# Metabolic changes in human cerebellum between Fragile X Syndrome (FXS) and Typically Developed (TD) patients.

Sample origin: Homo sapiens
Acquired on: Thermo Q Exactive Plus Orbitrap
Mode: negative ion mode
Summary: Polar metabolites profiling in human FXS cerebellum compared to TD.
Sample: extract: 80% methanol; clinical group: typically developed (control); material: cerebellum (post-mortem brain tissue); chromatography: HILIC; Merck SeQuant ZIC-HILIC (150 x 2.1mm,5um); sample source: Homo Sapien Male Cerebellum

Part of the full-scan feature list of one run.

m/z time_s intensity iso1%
94.992 870 1.9e5 -
129.055 870 1.9e5 -
136.051 870 1.2e5 -
91.029 870 9.6e4 -
124.051 870 6.6e4 -
179.056 870 2.8e4 -
100.984 872 1.8e5 -
116.932 872 2.9e4 -
131.035 875 6.4e4 -
116.923 875 3.0e4 -
184.967 875 2.5e4 -
138.019 875 2.3e4 -
100.984 877 1.8e5 -
116.930 877 7.3e4 -
127.014 877 2.3e4 -
182.854 878 2.5e4 -
91.029 880 8.8e4 -
164.863 880 4.0e4 -
92.928 881 1.8e5 -
152.923 881 2.9e4 -
191.019 881 2.7e4 -
174.915 881 2.4e4 -
134.035 883 2.1e5 -
163.062 883 2.1e5 -
131.035 883 1.8e5 -
115.039 883 1.8e5 -
159.067 883 1.8e5 -
92.024 883 1.7e5 -
175.062 883 1.5e5 -
157.051 883 1.5e5 -
121.051 883 1.5e5 -
130.040 883 1.3e5 -
107.024 883 1.3e5 -
133.051 883 1.3e5 -
150.066 883 1.2e5 -
186.078 883 1.2e5 -
189.077 883 1.2e5 -
162.066 883 1.1e5 -
118.040 883 1.1e5 -
108.019 883 1.0e5 -
105.045 883 9.9e4 -
147.067 883 9.7e4 -
149.046 883 9.7e4 -
110.035 883 9.2e4 -
187.062 883 8.2e4 -
172.062 883 8.0e4 -
164.046 883 7.6e4 -
177.077 883 7.6e4 -
144.056 883 7.1e4 -
173.046 883 7.0e4 -
216.089 883 6.3e4 -
119.024 883 5.5e4 -
146.035 883 5.5e4 -
190.073 883 5.5e4 -
178.061 883 5.0e4 -
138.066 883 4.9e4 -
212.094 883 4.3e4 -
201.077 883 4.1e4 -
151.050 883 4.1e4 -
161.082 883 4.1e4 -
150.030 883 4.1e4 -
127.050 883 4.0e4 -
228.089 883 3.9e4 -
134.071 883 3.6e4 -
183.067 883 3.5e4 -
193.072 883 3.4e4 -
213.089 883 3.4e4 -
226.073 883 3.4e4 -
200.094 883 3.2e4 -
225.089 883 3.2e4 -
230.851 883 3.1e4 -
239.105 883 3.0e4 -
243.100 883 3.0e4 -
229.084 883 2.9e4 -
241.085 883 2.7e4 -
230.105 883 2.6e4 -
141.055 883 2.4e4 -
244.084 883 2.4e4 -
230.068 883 2.4e4 -
255.100 883 2.3e4 -
94.925 884 3.4e4 -
183.138 884 2.8e4 -
183.102 884 2.7e4 -
140.965 884 2.5e4 -
92.928 886 1.8e5 -
216.869 886 5.0e4 -
260.849 886 2.4e4 -
100.984 887 1.7e5 -
123.044 887 1.2e5 -
114.950 887 3.0e4 -
116.932 887 2.9e4 -
215.906 887 2.3e4 -
218.864 888 2.7e4 -
143.070 890 1.6e5 -
135.894 890 2.3e4 -
87.044 891 1.4e5 -
136.918 891 4.4e4 -
200.173 891 2.5e4 -
115.039 893 2.1e5 -
162.957 893 4.3e4 -
